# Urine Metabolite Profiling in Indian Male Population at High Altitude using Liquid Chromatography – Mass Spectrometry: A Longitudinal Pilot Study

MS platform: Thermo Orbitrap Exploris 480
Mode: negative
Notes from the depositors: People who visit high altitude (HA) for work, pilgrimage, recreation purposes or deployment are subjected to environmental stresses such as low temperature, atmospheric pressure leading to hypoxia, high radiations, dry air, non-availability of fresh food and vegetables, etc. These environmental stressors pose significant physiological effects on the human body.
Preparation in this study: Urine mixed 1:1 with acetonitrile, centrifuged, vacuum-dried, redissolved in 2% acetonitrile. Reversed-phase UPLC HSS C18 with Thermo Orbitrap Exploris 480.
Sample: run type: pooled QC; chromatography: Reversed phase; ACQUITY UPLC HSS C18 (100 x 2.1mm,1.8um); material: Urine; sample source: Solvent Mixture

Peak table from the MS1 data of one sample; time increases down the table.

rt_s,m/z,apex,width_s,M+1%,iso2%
191,211.0828,1.8e6,9,-,-
191,439.0436,1.8e6,8,22,-
192,210.0400,7.9e6,9,14,-
192,166.0504,2.5e6,9,-,-
193,230.9959,3.0e6,11,10,7
193,477.0625,2.8e6,7,34,-
193,498.0629,2.6e6,8,23,-
194,480.1065,2.2e6,6,-,-
194,261.0064,1.9e6,8,-,-
195,539.1257,7.2e6,6,28,8
195,293.0868,6.6e6,14,14,28
195,571.1219,4.5e6,7,26,-
195,289.0854,1.7e6,10,-,-
196,317.0503,6.5e6,9,17,-
196,274.0017,3.2e6,7,12,-
196,142.0506,2.1e6,8,-,-
196,202.0714,1.9e6,7,-,-
196,367.0261,1.7e6,8,-,-
196,174.0766,1.6e6,7,-,-
197,276.0537,1.1e7,7,10,5
197,218.9961,1.1e7,6,7,5
197,162.0224,3.9e6,8,-,-
197,352.1136,3.8e6,7,16,-
197,338.0870,3.4e6,7,17,-
197,357.0813,3.0e6,7,19,-
197,286.0558,3.0e6,8,10,45
197,153.0188,3.0e6,9,10,-
197,186.0401,2.9e6,7,-,-
197,113.0242,2.4e6,27,-,-
197,175.0242,2.0e6,12,-,-
197,615.1479,1.7e6,5,34,-
198,345.0813,1.2e7,7,14,2
198,205.0710,3.8e6,7,-,-
198,264.0901,2.4e6,10,12,-
199,158.0817,9.0e6,5,9,-
199,303.0710,3.1e6,10,21,-
199,208.0641,3.0e6,5,-,-
199,152.0348,2.7e6,11,-,-
199,162.8383,2.4e6,5,-,-
199,500.0783,2.2e6,5,15,-
199,210.0256,1.7e6,6,-,-
200,203.0012,1.3e7,6,6,5
200,731.0978,6.3e6,5,33,-
200,263.0221,5.3e6,13,12,-
200,212.0015,4.4e6,6,-,-
201,507.0731,4.5e6,6,19,14
201,229.1186,3.3e6,9,-,-
201,583.1329,2.0e6,11,-,-
201,226.3900,1.9e6,6,-,-
202,527.1181,5.8e6,7,21,-
202,507.0922,2.0e6,13,18,28
203,199.8042,1.4e7,12,-,-
203,231.0117,6.8e6,16,-,-
203,296.0990,3.3e6,8,21,-
203,201.8013,3.3e6,30,-,-
203,127.0146,2.7e6,248,-,-
203,107.0374,2.1e6,6,-,-
204,758.1374,8.4e6,7,32,11
204,280.0122,2.5e6,10,-,-
204,709.0772,2.5e6,11,24,-
204,814.1527,2.1e6,8,50,-
205,220.0641,5.1e6,11,12,-
206,230.0044,9.6e6,16,27,-
206,126.0306,6.0e6,16,-,-
206,574.0898,3.7e6,11,25,-
206,230.0217,3.3e6,13,-,-
207,506.0888,1.0e7,16,-,-
207,530.0814,8.6e6,6,15,-
207,311.9643,2.8e6,13,-,-
207,478.0576,2.7e6,10,27,-
207,230.0238,2.1e6,15,-,-
207,957.1227,2.0e6,9,50,20
208,483.0131,1.4e7,17,17,10
208,230.0059,8.8e6,13,-,-
208,230.0195,7.5e6,16,-,-
208,299.0622,5.3e6,7,15,-
208,761.1010,2.7e6,7,33,-
208,737.1085,2.2e6,14,-,-
208,714.0327,2.0e6,14,36,-
209,327.9790,2.2e6,17,-,-
209,226.3882,2.1e6,20,-,-
210,498.9870,2.7e6,17,-,-
210,255.8988,2.4e6,15,-,-
210,107.0375,2.0e6,11,-,-
210,189.9889,1.8e6,5,-,-
211,131.0346,1.2e7,11,8,-
211,162.8385,5.0e6,16,-,-
211,160.8414,4.6e6,11,-,-
211,394.1339,3.1e6,8,15,-
211,625.1533,2.8e6,8,31,-
212,515.1069,3.8e6,5,20,-
212,175.0605,1.7e6,9,-,-
213,320.0644,2.5e6,7,-,-
214,131.0346,9.7e6,5,-,-
214,359.0539,1.9e6,17,-,-
214,329.0866,1.8e6,6,-,-
214,314.1346,1.7e6,7,-,-
215,225.0872,3.3e6,3,-,-
215,425.0644,2.4e6,7,16,-
215,234.0432,2.1e6,9,-,-
